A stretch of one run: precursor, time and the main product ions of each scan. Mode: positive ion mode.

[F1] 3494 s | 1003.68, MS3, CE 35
[650.646, 7]
[842.625, 49]
[874.716, 67]
[921.741, 42]
[936.876, 100]
[946.993, 47]
[948.545, 53]
[976.580, 11]
[982.469, 76]

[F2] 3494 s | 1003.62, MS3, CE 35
[423.472, 13]
[667.855, 21]
[669.406, 15]
[752.988, 12]
[758.031, 22]
[780.441, 9]
[870.936, 51]
[910.428, 13]
[921.786, 11]
[929.634, 35]
[946.225, 19]
[962.387, 15]
[965.680, 100]
[966.441, 38]
[994.242, 5]

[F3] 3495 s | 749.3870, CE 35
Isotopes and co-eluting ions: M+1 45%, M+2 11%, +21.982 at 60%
[245.053, 13]
[319.134, 4]
[360.175, 96]
[390.203, 14]
[431.314, 33]
[487.326, 11]
[606.091, 8]
[634.149, 100]
[719.310, 5]
[725.887, 4]
[731.523, 10]

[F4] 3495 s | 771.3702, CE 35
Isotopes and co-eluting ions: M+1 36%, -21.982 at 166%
[473.345, 4]
[527.259, 5]
[628.493, 17]
[656.349, 7]
[674.418, 100]
[675.542, 14]
[727.666, 5]

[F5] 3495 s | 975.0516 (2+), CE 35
[811.474, 12]
[909.270, 29]
[910.334, 100]
[994.034, 12]
[1001.208, 20]
[1039.513, 89]
[1102.661, 15]
[1203.425, 13]
[1492.337, 14]
[1850.409, 41]
[1874.735, 17]
[1903.354, 22]
[1917.984, 47]
[1919.418, 31]
[1927.791, 82]
[1936.464, 26]
[1940.815, 22]
[1943.258, 27]

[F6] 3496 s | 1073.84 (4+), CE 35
[1911.252, 38]
[1916.186, 45]
[1946.432, 18]
[1954.333, 17]
[1963.139, 17]
[1966.036, 52]
[1970.436, 12]
[1971.970, 54]
[1977.944, 27]
[1981.642, 20]
[1983.280, 19]
[1984.289, 11]
[1986.809, 13]
[1988.962, 100]
[1991.994, 12]
[1994.287, 20]
[1998.334, 17]
[1999.876, 21]

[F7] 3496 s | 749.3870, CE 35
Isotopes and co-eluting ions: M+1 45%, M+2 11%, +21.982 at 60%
[245.065, 25]
[246.238, 13]
[360.260, 100]
[361.279, 59]
[390.224, 26]
[391.206, 15]
[431.442, 28]
[432.239, 8]
[501.301, 10]
[531.502, 9]
[606.497, 17]
[634.112, 50]
[635.305, 91]
[710.799, 14]
[719.768, 26]
[725.356, 17]
[728.030, 17]
[734.373, 14]

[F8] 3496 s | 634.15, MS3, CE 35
[163.551, 7]
[318.975, 13]
[354.666, 5]
[360.563, 8]
[390.073, 100]
[487.055, 51]
[606.255, 51]

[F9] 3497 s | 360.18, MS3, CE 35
[217.153, 14]
[245.133, 100]

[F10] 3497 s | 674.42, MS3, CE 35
[430.354, 10]
[527.422, 100]
[528.376, 10]

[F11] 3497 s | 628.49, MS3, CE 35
[309.995, 9]
[313.357, 28]
[340.221, 9]
[341.088, 27]
[384.192, 100]
[385.188, 13]
[409.443, 40]
[410.539, 11]
[411.970, 12]
[419.364, 10]
[430.437, 7]
[465.360, 7]
[475.166, 33]
[556.581, 55]
[557.451, 8]
[566.369, 33]
[567.269, 19]
[584.446, 38]

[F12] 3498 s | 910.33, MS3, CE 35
[395.602, 23]
[413.346, 14]
[455.691, 66]
[508.481, 16]
[668.473, 12]
[682.715, 13]
[730.054, 15]
[746.751, 7]
[793.525, 7]
[809.666, 50]
[811.361, 33]
[851.094, 35]
[866.707, 9]
[875.863, 30]
[892.084, 100]
[892.858, 66]
[893.775, 18]

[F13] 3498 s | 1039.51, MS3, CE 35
[306.139, 41]
[452.887, 11]
[527.035, 26]
[567.007, 37]
[583.839, 100]
[746.493, 20]
[781.627, 46]
[891.316, 22]

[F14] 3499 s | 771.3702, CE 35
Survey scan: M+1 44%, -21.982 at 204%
[473.432, 4]
[527.472, 7]
[628.420, 14]
[656.490, 6]
[674.420, 100]
[675.514, 13]

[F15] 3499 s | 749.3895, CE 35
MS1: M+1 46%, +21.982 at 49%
[245.136, 12]
[342.306, 11]
[360.155, 94]
[361.145, 54]
[441.497, 11]
[521.193, 9]
[530.371, 12]
[620.551, 13]
[622.108, 36]
[634.378, 54]
[635.303, 100]
[652.315, 34]
[653.012, 24]
[692.088, 10]
[724.005, 11]
[731.630, 12]
[733.521, 47]
[738.363, 21]

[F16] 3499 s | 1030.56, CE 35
[636.541, 7]
[639.266, 5]
[720.636, 6]
[733.522, 100]
[752.495, 26]
[832.446, 19]
[886.707, 8]
[898.396, 7]
[899.554, 12]
[913.324, 5]
[924.645, 12]
[925.322, 7]
[939.490, 6]
[947.465, 34]
[957.360, 5]
[965.306, 15]
[980.461, 5]
[997.251, 9]

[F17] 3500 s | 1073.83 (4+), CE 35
[1897.641, 24]
[1907.121, 44]
[1921.110, 24]
[1933.723, 21]
[1940.487, 37]
[1948.059, 30]
[1959.186, 62]
[1966.334, 36]
[1970.800, 22]
[1975.121, 34]
[1976.387, 80]
[1979.957, 42]
[1981.853, 22]
[1985.090, 74]
[1985.744, 100]
[1986.640, 96]
[1989.306, 27]
[1996.359, 34]

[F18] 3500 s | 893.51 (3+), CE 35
[854.039, 32]
[987.516, 38]
[997.383, 35]
[1069.466, 26]
[1862.722, 43]
[1870.370, 35]
[1906.631, 40]
[1933.433, 34]
[1958.202, 38]
[1961.194, 64]
[1962.978, 32]
[1969.936, 50]
[1974.399, 99]
[1981.645, 57]
[1987.449, 48]
[1989.437, 30]
[1997.534, 31]
[1999.824, 100]

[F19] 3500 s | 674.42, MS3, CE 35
[384.317, 4]
[430.218, 7]
[527.360, 100]
[528.488, 7]

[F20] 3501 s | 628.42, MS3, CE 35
[310.257, 7]
[313.091, 15]
[341.212, 9]
[384.294, 100]
[385.268, 7]
[409.322, 34]
[412.165, 34]
[450.402, 10]
[466.454, 5]
[556.467, 56]
[557.526, 11]
[566.365, 37]
[584.198, 8]
[610.531, 19]

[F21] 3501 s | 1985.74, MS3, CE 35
[1863.348, 8]
[1896.827, 10]
[1904.704, 27]
[1907.799, 13]
[1937.556, 6]
[1942.211, 8]
[1949.431, 7]
[1956.173, 13]
[1957.365, 18]
[1958.458, 12]
[1959.139, 63]
[1960.503, 12]
[1962.465, 8]
[1976.881, 22]
[1978.092, 18]
[1979.201, 11]
[1980.426, 100]
[1983.923, 28]

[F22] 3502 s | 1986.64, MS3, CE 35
[1863.271, 7]
[1870.864, 12]
[1902.201, 5]
[1905.001, 4]
[1909.176, 15]
[1941.509, 6]
[1945.955, 5]
[1946.905, 5]
[1948.584, 4]
[1952.826, 7]
[1958.572, 6]
[1965.005, 9]
[1967.685, 73]
[1968.825, 5]
[1971.962, 4]
[1975.575, 100]
[1979.612, 46]

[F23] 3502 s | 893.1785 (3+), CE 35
[797.264, 13]
[854.206, 43]
[941.086, 15]
[1224.130, 24]
[1899.000, 26]
[1916.681, 37]
[1922.145, 100]
[1926.857, 14]
[1952.976, 22]
[1955.848, 49]
[1958.400, 53]
[1979.518, 73]
[1980.640, 29]
[1986.851, 22]
[1988.482, 66]
[1993.380, 37]
[1996.517, 68]
[1999.699, 24]

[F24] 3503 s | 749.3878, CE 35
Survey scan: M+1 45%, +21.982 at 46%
[245.080, 17]
[246.259, 11]
[264.119, 6]
[360.218, 75]
[361.201, 37]
[390.222, 24]
[432.444, 11]
[488.344, 6]
[579.080, 14]
[607.294, 24]
[634.083, 24]
[634.765, 16]
[635.404, 100]
[652.666, 6]
[659.991, 9]
[677.964, 16]
[705.337, 9]
[726.197, 20]

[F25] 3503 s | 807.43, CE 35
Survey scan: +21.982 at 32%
[245.229, 12]
[360.245, 64]
[448.131, 27]
[489.337, 16]
[490.399, 5]
[523.359, 40]
[641.150, 4]
[664.212, 8]
[692.270, 100]
[747.517, 10]
[754.601, 6]
[755.831, 5]
[772.495, 9]
[786.682, 5]
[789.722, 4]

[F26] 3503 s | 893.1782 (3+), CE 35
[797.411, 6]
[854.326, 39]
[941.200, 6]
[960.486, 6]
[968.584, 7]
[1119.042, 11]
[1224.029, 11]
[1224.640, 8]
[1280.817, 9]
[1526.545, 6]
[1926.626, 8]
[1968.518, 100]
[1970.992, 21]
[1979.519, 16]
[1981.684, 9]
[1988.066, 7]
[1991.416, 22]
[1996.421, 15]

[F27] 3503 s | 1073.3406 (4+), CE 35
[1863.362, 5]
[1867.064, 8]
[1914.464, 5]
[1918.085, 12]
[1933.874, 12]
[1935.931, 5]
[1950.364, 7]
[1952.434, 5]
[1955.060, 6]
[1964.965, 100]
[1969.706, 7]
[1975.825, 5]
[1979.487, 6]
[1981.492, 8]
[1983.278, 10]
[1984.216, 29]
[1990.316, 7]
[1994.179, 8]

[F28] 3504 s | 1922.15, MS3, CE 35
[1782.916, 12]
[1844.763, 100]
[1849.613, 57]
[1852.663, 14]
[1854.624, 19]
[1860.900, 10]
[1865.431, 9]
[1884.694, 16]
[1886.553, 6]
[1902.508, 40]
[1904.399, 31]
[1906.293, 51]
[1907.161, 30]
[1908.071, 18]
[1910.205, 12]
[1917.871, 6]
[1919.294, 77]
[1920.200, 19]

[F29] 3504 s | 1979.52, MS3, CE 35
[1814.808, 8]
[1836.730, 6]
[1889.660, 8]
[1910.930, 40]
[1924.711, 19]
[1933.549, 8]
[1938.445, 6]
[1943.747, 8]
[1952.737, 9]
[1954.497, 8]
[1956.422, 16]
[1960.414, 12]
[1965.193, 28]
[1967.827, 100]
[1970.563, 36]
[1976.819, 13]
[1977.650, 12]
[1979.495, 17]

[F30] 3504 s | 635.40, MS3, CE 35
[319.204, 23]
[319.965, 35]
[361.642, 9]
[389.958, 77]
[391.276, 8]
[487.460, 43]
[488.542, 11]
[607.107, 100]
[607.838, 12]

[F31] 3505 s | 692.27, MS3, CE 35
[363.091, 28]
[380.206, 35]
[448.108, 100]
[478.916, 8]
[529.539, 22]
[545.295, 93]
[664.145, 81]
[674.238, 10]
[677.767, 7]

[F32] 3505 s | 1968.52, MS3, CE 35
[1857.217, 6]
[1893.148, 6]
[1921.733, 8]
[1924.580, 4]
[1927.991, 23]
[1931.121, 17]
[1937.228, 12]
[1940.964, 4]
[1942.307, 5]
[1962.263, 6]
[1964.178, 100]
[1965.739, 7]

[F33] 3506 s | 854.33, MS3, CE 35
[406.089, 71]
[424.084, 58]
[570.990, 34]
[572.330, 55]
[656.238, 45]
[684.031, 18]
[797.383, 56]
[816.830, 100]

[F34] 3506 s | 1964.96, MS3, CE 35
[1819.324, 19]
[1846.450, 35]
[1857.566, 32]
[1882.137, 46]
[1888.518, 33]
[1902.171, 28]
[1912.867, 100]
[1916.306, 23]
[1921.707, 24]
[1932.169, 47]
[1937.359, 53]
[1939.552, 91]
[1942.497, 90]
[1954.342, 35]
[1955.040, 29]
[1958.639, 82]
[1960.523, 59]
[1962.097, 28]

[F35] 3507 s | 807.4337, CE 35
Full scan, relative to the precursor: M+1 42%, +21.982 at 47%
[360.216, 100]
[448.204, 22]
[489.434, 15]
[523.444, 35]
[545.181, 9]
[619.981, 7]
[621.427, 10]
[622.483, 11]
[692.169, 62]
[692.837, 8]
[706.105, 10]
[736.584, 9]
[766.878, 11]
[778.809, 19]
[779.638, 14]
[781.244, 11]
[795.885, 7]
[798.009, 7]

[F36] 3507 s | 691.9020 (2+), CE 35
[473.330, 100]
[474.512, 8]
[516.205, 10]
[572.436, 7]
[617.385, 12]
[626.470, 28]
[674.131, 5]
[683.599, 5]
[725.483, 8]
[778.043, 5]
[781.415, 7]
[782.213, 7]
[793.408, 5]
[811.317, 9]
[892.498, 44]
[893.535, 9]
[910.384, 82]
[911.472, 20]

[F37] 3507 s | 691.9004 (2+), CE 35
[473.391, 97]
[572.198, 8]
[616.912, 8]
[626.379, 9]
[632.759, 6]
[667.126, 24]
[669.571, 9]
[673.602, 7]
[679.689, 12]
[682.999, 8]
[705.182, 9]
[751.058, 8]
[754.990, 9]
[770.844, 6]
[778.496, 13]
[811.430, 16]
[892.549, 42]
[910.449, 100]

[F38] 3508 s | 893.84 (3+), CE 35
[854.317, 69]
[941.269, 25]
[1224.045, 26]
[1281.142, 33]
[1914.207, 25]
[1920.401, 61]
[1924.480, 75]
[1932.345, 27]
[1933.831, 55]
[1935.393, 25]
[1954.640, 74]
[1958.682, 37]
[1962.323, 33]
[1964.297, 66]
[1978.482, 48]
[1989.309, 100]
[1997.919, 97]
[1999.516, 72]

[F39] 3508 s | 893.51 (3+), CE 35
[854.015, 12]
[1031.248, 11]
[1857.018, 11]
[1921.305, 12]
[1934.526, 18]
[1953.332, 56]
[1966.768, 21]
[1973.663, 18]
[1982.775, 30]
[1983.749, 28]
[1985.146, 31]
[1985.911, 36]
[1986.882, 30]
[1988.555, 11]
[1991.531, 25]
[1995.169, 100]
[1998.891, 11]
[1999.796, 25]

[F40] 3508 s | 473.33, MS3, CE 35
[194.993, 9]
[217.139, 9]
[245.031, 41]
[279.094, 27]
[342.239, 20]
[359.182, 5]
[360.312, 76]
[376.316, 100]
[386.486, 11]
[426.851, 6]
[427.584, 5]
[455.279, 19]

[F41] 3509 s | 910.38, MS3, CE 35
[414.210, 4]
[516.611, 5]
[606.369, 4]
[653.582, 5]
[689.552, 8]
[707.651, 9]
[714.391, 5]
[725.742, 18]
[811.589, 5]
[846.367, 5]
[866.012, 8]
[892.495, 100]

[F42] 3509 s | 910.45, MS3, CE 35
[363.381, 4]
[428.250, 31]
[437.142, 6]
[478.460, 13]
[485.305, 5]
[490.288, 11]
[514.301, 15]
[516.595, 9]
[595.352, 14]
[606.752, 15]
[664.403, 8]
[707.617, 14]
[725.630, 42]
[793.582, 19]
[794.594, 23]
[811.460, 28]
[892.635, 100]
[893.797, 5]

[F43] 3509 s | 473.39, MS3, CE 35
[194.994, 14]
[245.028, 73]
[277.533, 4]
[279.445, 13]
[299.315, 12]
[342.120, 34]
[360.377, 100]
[376.240, 96]
[404.594, 6]

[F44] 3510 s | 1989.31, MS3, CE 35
[1922.449, 13]
[1929.437, 9]
[1935.287, 14]
[1938.496, 66]
[1947.733, 8]
[1949.724, 14]
[1963.579, 26]
[1967.159, 8]
[1969.063, 11]
[1976.166, 7]
[1977.480, 12]
[1978.859, 6]
[1979.838, 16]
[1980.797, 35]
[1981.641, 8]
[1983.650, 100]
[1984.949, 5]
[1986.111, 15]

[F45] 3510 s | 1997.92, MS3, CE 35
[1883.697, 6]
[1913.095, 4]
[1916.099, 10]
[1932.670, 10]
[1950.610, 7]
[1951.373, 7]
[1957.006, 100]
[1963.498, 7]
[1966.708, 5]
[1972.203, 6]
[1973.812, 4]
[1976.632, 19]
[1979.247, 15]
[1988.640, 13]
[1991.077, 43]
[1992.179, 9]
[1993.681, 26]
[1995.397, 15]

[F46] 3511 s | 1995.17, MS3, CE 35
[1822.208, 87]
[1838.469, 21]
[1892.384, 65]
[1896.328, 29]
[1910.930, 100]
[1913.740, 15]
[1919.947, 27]
[1928.151, 27]
[1933.974, 22]
[1937.916, 19]
[1967.219, 66]
[1969.668, 36]
[1973.455, 30]
[1974.551, 37]
[1977.859, 18]
[1978.738, 23]
[1981.209, 19]
[1982.361, 31]

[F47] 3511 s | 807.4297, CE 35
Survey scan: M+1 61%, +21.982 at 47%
[245.279, 22]
[360.260, 100]
[489.214, 22]
[523.340, 52]
[545.272, 34]
[619.487, 10]
[636.481, 12]
[641.559, 21]
[664.439, 13]
[692.181, 97]
[698.696, 13]
[734.377, 19]
[736.552, 17]
[778.685, 42]
[779.699, 26]
[789.577, 12]
[792.515, 18]
[796.966, 74]

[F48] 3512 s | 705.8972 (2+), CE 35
[473.381, 77]
[572.331, 14]
[640.331, 15]
[692.331, 10]
[695.168, 9]
[733.597, 8]
[759.551, 8]
[761.491, 7]
[764.587, 11]
[770.053, 9]
[798.009, 7]
[821.453, 11]
[839.326, 10]
[860.289, 17]
[920.500, 43]
[921.512, 10]
[938.448, 100]
[939.556, 12]

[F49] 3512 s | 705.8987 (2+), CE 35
[473.385, 89]
[599.533, 7]
[631.381, 10]
[640.244, 25]
[680.016, 7]
[689.672, 7]
[692.040, 8]
[725.221, 8]
[765.390, 10]
[784.228, 7]
[793.086, 13]
[806.046, 12]
[814.069, 15]
[839.381, 12]
[920.480, 30]
[937.832, 7]
[938.466, 100]
[991.731, 8]

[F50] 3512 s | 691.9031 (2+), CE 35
[473.330, 98]
[516.220, 9]
[572.401, 6]
[617.294, 15]
[626.320, 34]
[646.599, 6]
[652.157, 7]
[673.557, 7]
[682.978, 15]
[735.780, 7]
[743.359, 7]
[781.887, 22]
[791.352, 6]
[811.339, 16]
[867.515, 11]
[891.653, 12]
[892.518, 36]
[910.390, 100]

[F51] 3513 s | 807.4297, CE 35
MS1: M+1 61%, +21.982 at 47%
[245.154, 15]
[246.252, 11]
[360.317, 100]
[361.312, 52]
[448.192, 32]
[523.264, 30]
[524.302, 17]
[613.521, 7]
[663.984, 11]
[665.335, 11]
[692.154, 53]
[693.233, 61]
[775.699, 22]
[780.454, 8]
[785.584, 25]
[788.510, 18]
[790.737, 10]
[793.385, 11]

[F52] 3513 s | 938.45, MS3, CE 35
[297.248, 4]
[413.389, 10]
[496.531, 18]
[544.311, 8]
[624.717, 4]
[707.493, 25]
[725.561, 76]
[839.524, 18]
[910.579, 16]
[920.640, 100]

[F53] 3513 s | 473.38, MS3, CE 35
[194.915, 5]
[217.224, 7]
[233.371, 6]
[245.182, 55]
[279.169, 14]
[342.196, 23]
[357.978, 13]
[360.346, 49]
[376.340, 100]
[427.293, 8]
[455.164, 8]

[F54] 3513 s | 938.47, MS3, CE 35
[268.662, 4]
[397.307, 5]
[496.208, 17]
[526.204, 7]
[663.546, 10]
[706.608, 6]
[707.559, 43]
[725.530, 34]
[839.548, 22]
[920.456, 100]
[921.482, 10]

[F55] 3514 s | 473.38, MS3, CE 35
[217.143, 8]
[245.093, 29]
[263.256, 8]
[279.326, 47]
[342.393, 10]
[360.307, 50]
[376.234, 100]
[386.193, 6]
[404.128, 6]
[411.428, 5]
[427.269, 31]
[455.511, 12]

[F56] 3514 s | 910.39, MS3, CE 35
[624.493, 24]
[642.510, 6]
[683.254, 7]
[689.418, 15]
[707.759, 7]
[708.513, 6]
[725.372, 7]
[809.813, 18]
[811.243, 19]
[866.618, 8]
[892.449, 100]
[893.431, 5]

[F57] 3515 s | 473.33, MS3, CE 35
[217.191, 14]
[244.978, 41]
[263.441, 15]
[278.968, 24]
[342.260, 17]
[358.086, 4]
[360.315, 84]
[376.263, 100]
[386.064, 5]
[404.312, 12]
[427.434, 15]

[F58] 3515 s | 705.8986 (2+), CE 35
[473.416, 77]
[544.200, 8]
[631.011, 5]
[640.391, 10]
[643.680, 8]
[675.200, 8]
[678.733, 8]
[736.575, 7]
[774.137, 5]
[782.714, 6]
[790.464, 6]
[803.292, 6]
[839.534, 12]
[844.212, 6]
[867.570, 9]
[920.581, 38]
[938.441, 100]
[1090.667, 5]

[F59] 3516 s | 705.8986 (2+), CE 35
[473.318, 77]
[474.378, 6]
[544.223, 8]
[572.398, 9]
[631.419, 6]
[640.441, 19]
[688.026, 5]
[691.077, 5]
[694.945, 12]
[725.314, 5]
[810.859, 5]
[839.365, 10]
[867.350, 7]
[920.504, 24]
[921.618, 7]
[938.404, 100]
[939.533, 12]
[968.637, 6]

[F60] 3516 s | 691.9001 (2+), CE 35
[473.313, 98]
[516.306, 7]
[572.410, 8]
[617.378, 12]
[626.320, 29]
[651.824, 7]
[673.938, 7]
[678.018, 7]
[736.943, 6]
[768.715, 4]
[770.367, 4]
[781.642, 5]
[811.398, 11]
[867.549, 8]
[892.540, 42]
[910.446, 100]

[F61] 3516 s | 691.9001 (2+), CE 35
[473.352, 96]
[516.316, 8]
[572.395, 10]
[617.357, 10]
[626.387, 28]
[673.818, 7]
[793.558, 4]
[811.315, 11]
[867.515, 7]
[892.475, 33]
[910.417, 100]
[911.430, 4]

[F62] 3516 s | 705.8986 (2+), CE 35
[473.370, 95]
[474.407, 18]
[544.393, 9]
[572.410, 9]
[631.609, 7]
[640.523, 26]
[692.979, 5]
[695.141, 12]
[759.553, 9]
[793.012, 7]
[839.364, 10]
[840.364, 5]
[867.562, 9]
[920.522, 30]
[921.524, 14]
[938.393, 100]
[939.439, 39]
[968.590, 6]

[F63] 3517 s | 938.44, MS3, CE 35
[296.088, 5]
[334.507, 6]
[367.493, 6]
[477.978, 11]
[490.308, 5]
[514.588, 8]
[544.655, 10]
[707.614, 25]
[725.496, 21]
[839.100, 7]
[877.609, 11]
[894.351, 4]
[903.664, 11]
[920.362, 100]

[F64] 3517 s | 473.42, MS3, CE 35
[194.975, 8]
[217.090, 4]
[245.154, 18]
[278.565, 5]
[279.176, 23]
[342.264, 46]
[359.733, 11]
[360.393, 45]
[376.315, 100]
[386.366, 7]
[427.410, 12]
[455.345, 16]

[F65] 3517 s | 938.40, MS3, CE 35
[296.271, 5]
[478.370, 14]
[496.377, 11]
[606.706, 4]
[624.716, 5]
[689.458, 10]
[707.401, 29]
[725.559, 66]
[821.281, 14]
[837.545, 7]
[839.442, 20]
[920.612, 100]

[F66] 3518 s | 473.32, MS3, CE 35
[217.280, 5]
[245.170, 30]
[279.243, 20]
[342.166, 35]
[360.341, 62]
[376.364, 100]
[386.313, 6]
[427.363, 14]
[455.378, 16]

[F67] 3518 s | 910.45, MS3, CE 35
[478.043, 12]
[496.413, 27]
[516.457, 28]
[588.009, 19]
[606.338, 21]
[663.526, 24]
[694.285, 11]
[707.378, 9]
[711.727, 23]
[725.520, 30]
[811.234, 12]
[875.540, 10]
[892.693, 100]

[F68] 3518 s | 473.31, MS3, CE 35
[195.006, 6]
[217.082, 14]
[245.157, 25]
[261.104, 4]
[279.216, 19]
[341.274, 4]
[342.294, 47]
[360.328, 92]
[376.310, 100]
[455.573, 6]

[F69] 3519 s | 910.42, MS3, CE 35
[356.044, 7]
[367.461, 9]
[450.612, 8]
[496.543, 10]
[516.259, 12]
[529.540, 6]
[571.421, 11]
[624.082, 17]
[664.448, 8]
[707.456, 48]
[725.438, 28]
[738.423, 7]
[793.586, 7]
[811.394, 52]
[844.482, 9]
[875.787, 10]
[892.472, 100]
[893.472, 23]

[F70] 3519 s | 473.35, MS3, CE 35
[195.067, 10]
[217.227, 7]
[245.108, 38]
[279.221, 29]
[342.220, 35]
[360.236, 58]
[376.264, 100]
[386.327, 8]
[427.419, 14]
[455.292, 7]

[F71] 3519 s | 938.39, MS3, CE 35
[478.443, 12]
[508.136, 7]
[526.575, 8]
[544.201, 13]
[594.708, 5]
[607.298, 12]
[624.746, 15]
[638.310, 11]
[707.624, 16]
[712.170, 5]
[725.474, 19]
[742.734, 11]
[807.480, 4]
[903.825, 9]
[920.715, 100]

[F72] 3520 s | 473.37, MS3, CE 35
[194.831, 18]
[217.007, 6]
[245.100, 49]
[246.068, 8]
[279.262, 10]
[342.151, 45]
[360.295, 98]
[361.072, 9]
[376.345, 100]
[377.303, 17]
[386.236, 11]
[427.534, 17]
[455.532, 17]

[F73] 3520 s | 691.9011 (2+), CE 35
[473.357, 91]
[516.346, 8]
[572.429, 9]
[617.444, 7]
[626.338, 30]
[673.899, 6]
[811.310, 10]
[867.643, 9]
[892.472, 38]
[910.460, 100]

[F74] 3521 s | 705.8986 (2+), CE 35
[473.348, 68]
[544.319, 7]
[572.375, 9]
[631.338, 11]
[640.239, 14]
[687.950, 5]
[695.087, 6]
[754.991, 4]
[777.797, 5]
[792.798, 5]
[821.467, 4]
[839.337, 9]
[867.579, 6]
[920.439, 30]
[938.374, 100]
[968.522, 7]

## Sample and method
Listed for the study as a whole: food metagenome, blank sample
Acquired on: LTQ-FT (Thermo Fisher Scientific)
This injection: organism: food metagenome; food: Cheese (Parmesan)
Dataset: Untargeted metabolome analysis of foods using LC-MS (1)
